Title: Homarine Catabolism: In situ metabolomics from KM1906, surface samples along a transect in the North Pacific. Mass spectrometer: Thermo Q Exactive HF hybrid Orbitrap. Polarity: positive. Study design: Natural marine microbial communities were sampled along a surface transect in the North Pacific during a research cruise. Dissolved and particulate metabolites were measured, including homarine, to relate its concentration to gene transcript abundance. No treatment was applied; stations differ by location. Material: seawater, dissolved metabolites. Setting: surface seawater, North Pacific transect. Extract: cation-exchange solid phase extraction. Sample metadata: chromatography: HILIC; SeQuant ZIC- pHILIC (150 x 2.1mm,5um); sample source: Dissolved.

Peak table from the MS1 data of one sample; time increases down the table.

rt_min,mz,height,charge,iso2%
9.98,316.955,1.7e4,-,-
9.98,239.128,1.7e4,-,-
9.98,115.076,1.6e4,-,-
10.00,294.877,2.0e4,-,-
10.00,181.123,2.0e4,-,-
10.00,211.071,1.9e4,-,-
10.00,384.359,1.7e4,-,-
10.00,251.223,1.6e4,-,-
10.01,105.074,1.4e5,-,-
10.01,224.113,3.1e4,-,-
10.01,266.101,2.3e4,-,-
10.01,193.095,2.3e4,-,-
10.01,131.082,1.7e4,-,-
10.01,193.134,1.7e4,-,-
10.03,162.985,2.4e4,-,-
10.05,227.274,1.8e4,-,-
10.06,224.092,1.9e4,-,-
10.08,165.058,4.2e4,-,-
10.08,108.045,2.9e4,-,-
10.08,253.006,2.0e4,-,-
10.09,239.026,3.7e4,-,-
10.09,158.118,2.0e4,-,-
10.09,153.091,1.7e4,-,-
10.11,208.061,6.3e4,-,-
10.11,276.995,2.8e4,-,-
10.11,123.117,1.8e4,-,-
10.12,258.040,2.4e4,-,-
10.12,223.036,1.7e4,-,-
10.14,257.037,3.4e4,-,-
10.14,299.067,2.2e4,-,-
10.14,393.055,1.9e4,-,-
10.14,357.099,1.8e4,-,-
10.14,153.077,1.7e4,-,-
10.14,315.984,1.7e4,-,-
10.16,205.069,9.4e4,-,-
10.16,136.040,7.1e4,-,-
10.16,147.077,2.9e4,-,-
10.16,297.973,2.2e4,-,-
10.16,329.135,1.9e4,-,-
10.16,487.080,1.8e4,-,-
10.17,245.056,3.1e4,-,-
10.17,254.009,1.9e4,-,-
10.17,314.147,1.9e4,-,-
10.19,243.109,1.9e4,-,-
10.19,291.965,1.8e4,-,-
10.20,218.139,1.8e4,-,-
10.20,277.987,1.8e4,-,-
10.22,204.054,1.1e5,-,-
10.23,195.077,3.0e4,-,-
10.23,246.076,1.9e4,-,-
10.26,160.982,2.6e4,-,-
10.28,84.064,1.3e5,-,-
10.30,194.045,3.8e4,-,-
10.31,162.076,2.7e4,-,-
10.31,124.100,1.7e4,-,-
10.33,90.056,1.4e5,-,-
10.33,360.150,1.9e4,-,-
10.33,381.298,1.7e4,-,-
10.34,300.885,6.5e4,-,-
10.34,315.947,3.6e4,-,-
10.34,159.077,2.4e4,-,-
10.34,212.056,1.8e4,-,-
10.34,367.072,1.7e4,-,-
10.36,163.937,2.0e4,-,-
10.36,300.977,1.7e4,-,-
10.37,222.076,2.0e4,-,-
10.37,179.064,1.7e4,-,-
10.39,141.955,5.3e4,-,-
10.39,186.059,3.2e4,-,-
10.39,207.038,2.3e4,-,-
10.40,134.081,6.5e4,-,-
10.40,164.092,3.1e4,-,-
10.40,257.056,1.9e4,-,-
10.40,200.092,1.7e4,-,-
10.42,210.076,3.8e4,-,-
10.42,164.971,1.9e4,-,-
10.42,114.067,1.7e4,-,-
10.42,182.048,1.6e4,-,-
10.47,120.066,1.2e5,-,-
10.47,203.956,3.5e4,-,-
10.47,203.103,2.9e4,-,-
10.47,183.040,2.7e4,-,-
10.47,173.129,1.9e4,-,-
10.47,142.048,1.7e4,-,-
10.47,270.040,1.7e4,-,-
10.48,97.017,6.4e4,-,-
10.48,106.972,1.7e4,-,-
10.50,479.865,2.0e4,-,-
10.50,210.930,1.8e4,-,-
10.50,97.065,1.8e4,-,-
10.51,176.128,5.7e4,-,-
10.53,267.003,3.8e4,-,-
10.53,101.108,3.7e4,-,-
10.53,223.038,3.4e4,-,-
10.53,245.021,2.9e4,-,-
10.53,242.045,2.3e4,-,-
10.53,189.123,1.8e4,-,-
10.53,140.107,1.7e4,-,-
10.53,164.982,1.7e4,-,-
10.53,229.199,1.7e4,-,-
10.54,378.863,4.3e4,-,-
10.54,164.030,2.7e4,-,-
10.54,211.072,2.3e4,-,-
10.54,102.055,1.9e4,-,-
10.56,240.065,1.8e4,-,-
10.58,380.859,1.8e4,-,-
10.58,174.088,1.8e4,-,-
10.59,136.950,2.1e4,-,-
10.59,155.107,2.0e4,-,-
10.61,315.921,3.4e4,-,-
10.61,112.040,2.2e4,-,-
10.61,123.067,2.2e4,-,-
10.61,316.955,2.1e4,-,-
10.61,181.123,1.8e4,-,-
10.61,274.894,1.8e4,-,-
10.61,209.013,1.8e4,-,-
10.61,245.064,1.7e4,-,-
10.61,379.862,1.6e4,-,-
10.63,189.087,2.8e4,-,-
10.63,254.004,2.2e4,-,-
10.63,473.898,1.8e4,-,-
10.64,240.919,5.7e4,-,-
10.64,238.108,1.8e4,-,-
10.66,144.928,7.3e4,-,-
10.66,168.946,6.0e4,-,-
10.66,140.034,4.0e4,-,-
10.66,96.958,3.9e4,-,-
10.66,208.935,3.8e4,-,-
10.66,375.888,2.1e4,-,-
10.66,170.045,1.9e4,-,-
10.67,234.918,5.8e4,-,-
10.67,202.922,5.5e4,-,-
10.67,452.881,2.1e4,-,-
10.67,269.044,2.1e4,-,-
10.67,360.852,1.7e4,-,-
10.69,162.929,4.8e4,-,-
10.69,184.061,2.2e4,-,-
10.70,122.007,2.8e4,-,-
10.70,169.022,2.4e4,-,-
10.70,210.040,2.3e4,-,-
10.73,252.144,1.1e5,1,-
10.73,78.956,3.1e4,-,-
10.73,222.950,1.9e4,-,-
10.73,422.870,1.8e4,-,-
10.75,106.087,1.2e5,-,-
10.75,131.082,1.7e4,-,-
10.80,214.004,3.9e4,-,-
10.80,131.051,1.7e4,-,-
10.81,179.056,7.1e4,-,-
10.81,201.038,2.1e4,-,-
10.83,250.047,2.1e4,-,-
10.83,181.069,2.0e4,-,-
10.84,215.038,3.0e4,-,-
10.84,136.062,2.8e4,-,-
10.84,140.144,2.4e4,-,-
10.84,261.144,2.2e4,-,-
10.84,120.081,2.0e4,-,-
10.84,176.007,1.9e4,-,-
10.86,97.040,7.9e4,-,-
10.86,96.056,5.5e4,-,-
10.86,85.052,5.3e4,-,-
10.86,120.056,4.8e4,-,-
10.86,69.045,4.7e4,-,-
10.86,171.074,3.8e4,-,-
10.86,84.056,3.8e4,-,-
10.86,123.056,3.4e4,-,-
10.86,97.051,3.2e4,-,-
10.86,113.046,3.0e4,-,-
10.86,113.071,2.2e4,-,-
10.86,106.066,2.1e4,-,-
10.86,167.107,1.9e4,-,-
10.86,89.060,1.7e4,-,-
10.88,95.061,1.3e5,-,-
10.88,132.043,3.8e4,-,-
10.88,181.012,3.5e4,-,-
10.88,107.061,3.0e4,-,-
10.88,117.055,2.7e4,-,-
10.88,147.074,2.4e4,-,-
10.88,196.976,2.3e4,-,-
10.88,227.271,2.2e4,-,-
10.88,144.081,2.1e4,-,-
10.88,124.042,2.1e4,-,-
10.88,154.025,2.1e4,-,-
10.88,158.081,2.0e4,-,-
10.88,155.107,1.8e4,-,-
10.88,84.045,1.7e4,-,-
10.89,86.097,3.3e4,-,-
10.89,73.040,1.9e4,-,-
10.89,135.067,1.8e4,-,-
10.91,110.072,1.2e5,-,-
10.91,90.092,6.0e4,-,-
10.91,208.061,3.5e4,-,-
10.91,529.928,2.5e4,-,-
10.91,122.072,2.1e4,-,-
10.91,84.081,1.9e4,-,-
10.91,105.034,1.9e4,-,-
10.91,122.060,1.8e4,-,-
10.91,153.091,1.8e4,-,-
10.92,94.042,4.0e4,-,-
10.92,129.041,2.6e4,-,-
